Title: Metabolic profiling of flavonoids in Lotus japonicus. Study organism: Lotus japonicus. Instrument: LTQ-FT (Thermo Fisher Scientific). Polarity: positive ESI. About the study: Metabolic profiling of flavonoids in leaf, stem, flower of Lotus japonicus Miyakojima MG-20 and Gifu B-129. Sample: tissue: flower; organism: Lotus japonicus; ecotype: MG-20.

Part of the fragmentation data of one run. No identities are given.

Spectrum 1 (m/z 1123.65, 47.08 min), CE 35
HIGH (over 50%): 1065.61 / 1066.67
MID (10 to 50%): 1067.78 / 1105.66 / 1106.69
LOW (up to 10%): 994.66 / 995.69 / 1037.68 / 1107.77

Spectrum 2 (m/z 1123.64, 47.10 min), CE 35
HIGH (over 50%): 1065.65 / 1066.64
MID (10 to 50%): 1067.60 / 1105.66 / 1106.63
LOW (up to 10%): 863.52 / 994.57 / 995.59 / 1037.58 / 1038.59 / 1107.68

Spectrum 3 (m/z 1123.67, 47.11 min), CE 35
HIGH (over 50%): 1065.62 / 1066.65
MID (10 to 50%): 1067.65 / 1105.68 / 1106.68
LOW (up to 10%): 994.61 / 995.54 / 1037.64 / 1095.69 / 1107.75

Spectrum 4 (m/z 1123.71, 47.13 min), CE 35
HIGH (over 50%): 1065.64 / 1066.66
MID (10 to 50%): 1067.61 / 1105.64 / 1106.68
LOW (up to 10%): 994.54 / 995.58 / 1037.65 / 1095.59 / 1107.64

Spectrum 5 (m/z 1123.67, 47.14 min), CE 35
HIGH (over 50%): 1065.64 / 1066.69
MID (10 to 50%): 1067.78 / 1105.69 / 1106.71
LOW (up to 10%): 994.62 / 995.64 / 1037.69 / 1095.62 / 1107.71

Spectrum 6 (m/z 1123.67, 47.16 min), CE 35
HIGH (over 50%): 1065.63 / 1066.65
MID (10 to 50%): 1067.62 / 1105.70 / 1106.70
LOW (up to 10%): 994.67 / 995.62 / 1095.59 / 1107.67

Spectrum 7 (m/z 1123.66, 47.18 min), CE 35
HIGH (over 50%): 1065.56 / 1066.63
MID (10 to 50%): 1067.71 / 1105.65 / 1106.67
LOW (up to 10%): 994.55 / 995.59 / 1037.68 / 1095.62 / 1107.74

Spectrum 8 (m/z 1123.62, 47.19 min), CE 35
HIGH (over 50%): 1065.65 / 1066.66
MID (10 to 50%): 1067.68 / 1105.69 / 1106.64
LOW (up to 10%): 994.60 / 995.58 / 1037.58 / 1095.62 / 1107.72

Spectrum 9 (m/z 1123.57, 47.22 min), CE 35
HIGH (over 50%): 1065.60 / 1066.60
MID (10 to 50%): 1067.73 / 1105.64 / 1106.68
LOW (up to 10%): 994.56 / 995.55 / 1037.66 / 1107.70

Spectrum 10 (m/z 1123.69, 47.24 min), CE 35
HIGH (over 50%): 1065.66 / 1066.67
MID (10 to 50%): 1067.67 / 1105.67 / 1106.67
LOW (up to 10%): 994.56 / 995.57 / 1037.64 / 1095.60 / 1107.65

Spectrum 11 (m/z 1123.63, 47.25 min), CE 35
HIGH (over 50%): 1065.64 / 1066.64
MID (10 to 50%): 1067.72 / 1105.63 / 1106.65
LOW (up to 10%): 994.52 / 995.53 / 1037.69 / 1095.61 / 1107.73

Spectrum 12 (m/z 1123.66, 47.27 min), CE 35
HIGH (over 50%): 1065.65 / 1066.65
MID (10 to 50%): 1067.68 / 1105.70 / 1106.67
LOW (up to 10%): 994.61 / 995.69 / 1037.69 / 1107.79

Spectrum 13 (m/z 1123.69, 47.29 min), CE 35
HIGH (over 50%): 1065.62 / 1066.66
MID (10 to 50%): 1067.77 / 1105.64 / 1106.67
LOW (up to 10%): 994.61 / 995.63 / 1037.62 / 1095.71 / 1107.65

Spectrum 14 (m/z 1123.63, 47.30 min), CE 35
HIGH (over 50%): 1065.62 / 1066.61
MID (10 to 50%): 1067.57 / 1105.60 / 1106.67
LOW (up to 10%): 994.58 / 995.64 / 1037.64 / 1095.60 / 1107.77

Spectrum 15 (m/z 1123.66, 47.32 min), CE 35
HIGH (over 50%): 1065.61 / 1066.62
MID (10 to 50%): 1067.64 / 1105.64 / 1106.64
LOW (up to 10%): 994.53 / 995.61 / 1037.55 / 1107.74

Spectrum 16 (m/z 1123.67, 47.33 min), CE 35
HIGH (over 50%): 1065.65 / 1066.64
MID (10 to 50%): 1067.67 / 1105.62 / 1106.69
LOW (up to 10%): 994.69 / 995.62 / 1037.66 / 1107.76

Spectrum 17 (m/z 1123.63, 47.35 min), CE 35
HIGH (over 50%): 1065.62 / 1066.64
MID (10 to 50%): 1067.73 / 1105.65 / 1106.63
LOW (up to 10%): 994.57 / 995.61 / 1038.62 / 1107.77

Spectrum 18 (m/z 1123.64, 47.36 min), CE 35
HIGH (over 50%): 1065.66 / 1066.65
MID (10 to 50%): 1067.64 / 1105.66 / 1106.64
LOW (up to 10%): 994.56 / 995.51 / 1037.62 / 1095.64 / 1107.59

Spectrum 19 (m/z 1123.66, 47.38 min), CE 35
HIGH (over 50%): 1065.64 / 1066.67
MID (10 to 50%): 1067.61 / 1105.66 / 1106.67
LOW (up to 10%): 994.54 / 995.59 / 1038.59 / 1095.60 / 1107.61

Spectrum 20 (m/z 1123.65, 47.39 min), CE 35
HIGH (over 50%): 1065.57 / 1066.59
MID (10 to 50%): 1067.71 / 1105.64 / 1106.67
LOW (up to 10%): 994.66 / 995.66 / 1037.62 / 1095.62 / 1107.77

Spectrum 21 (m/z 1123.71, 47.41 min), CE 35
HIGH (over 50%): 1065.64 / 1066.63
MID (10 to 50%): 1067.71 / 1105.66 / 1106.64
LOW (up to 10%): 994.60 / 995.49 / 1037.66 / 1107.77

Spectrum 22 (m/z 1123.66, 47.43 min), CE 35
HIGH (over 50%): 1065.65 / 1066.66
MID (10 to 50%): 1067.71 / 1105.70 / 1106.69
LOW (up to 10%): 994.55 / 995.60 / 1037.67 / 1038.74 / 1095.64 / 1107.65

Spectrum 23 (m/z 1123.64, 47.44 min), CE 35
HIGH (over 50%): 1065.65 / 1066.65
MID (10 to 50%): 1067.70 / 1105.63 / 1106.63
LOW (up to 10%): 994.62 / 995.59 / 1037.64 / 1095.60 / 1107.72

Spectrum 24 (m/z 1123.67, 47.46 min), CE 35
HIGH (over 50%): 1065.63 / 1066.61
MID (10 to 50%): 1067.63 / 1105.59 / 1106.66
LOW (up to 10%): 994.55 / 995.47 / 1037.67 / 1095.69 / 1107.71

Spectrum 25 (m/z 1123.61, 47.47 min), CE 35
HIGH (over 50%): 1065.65 / 1066.64
MID (10 to 50%): 1067.63 / 1105.66 / 1106.72
LOW (up to 10%): 994.56 / 995.61 / 1038.64 / 1095.73 / 1107.78

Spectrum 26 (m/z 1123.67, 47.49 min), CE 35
HIGH (over 50%): 1065.63 / 1066.65
MID (10 to 50%): 1067.63 / 1105.65 / 1106.67
LOW (up to 10%): 994.60 / 995.60 / 1037.59 / 1095.64 / 1107.71

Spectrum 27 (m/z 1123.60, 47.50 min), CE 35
HIGH (over 50%): 1065.63 / 1066.66
MID (10 to 50%): 1067.73 / 1105.68 / 1106.67
LOW (up to 10%): 994.59 / 995.61 / 1037.56 / 1095.65 / 1107.81

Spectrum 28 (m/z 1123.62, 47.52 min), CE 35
HIGH (over 50%): 1065.63 / 1066.64
MID (10 to 50%): 1067.70 / 1105.65 / 1106.65
LOW (up to 10%): 863.51 / 994.55 / 995.65 / 1107.70

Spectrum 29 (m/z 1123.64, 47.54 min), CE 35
HIGH (over 50%): 1065.65 / 1066.68
MID (10 to 50%): 1067.75 / 1105.64 / 1106.70
LOW (up to 10%): 994.60 / 995.54 / 1095.68 / 1107.77

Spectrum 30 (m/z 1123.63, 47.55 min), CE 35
HIGH (over 50%): 1065.60 / 1066.65
MID (10 to 50%): 1067.66 / 1105.65 / 1106.64
LOW (up to 10%): 994.56 / 995.63 / 1037.66 / 1095.65 / 1107.76
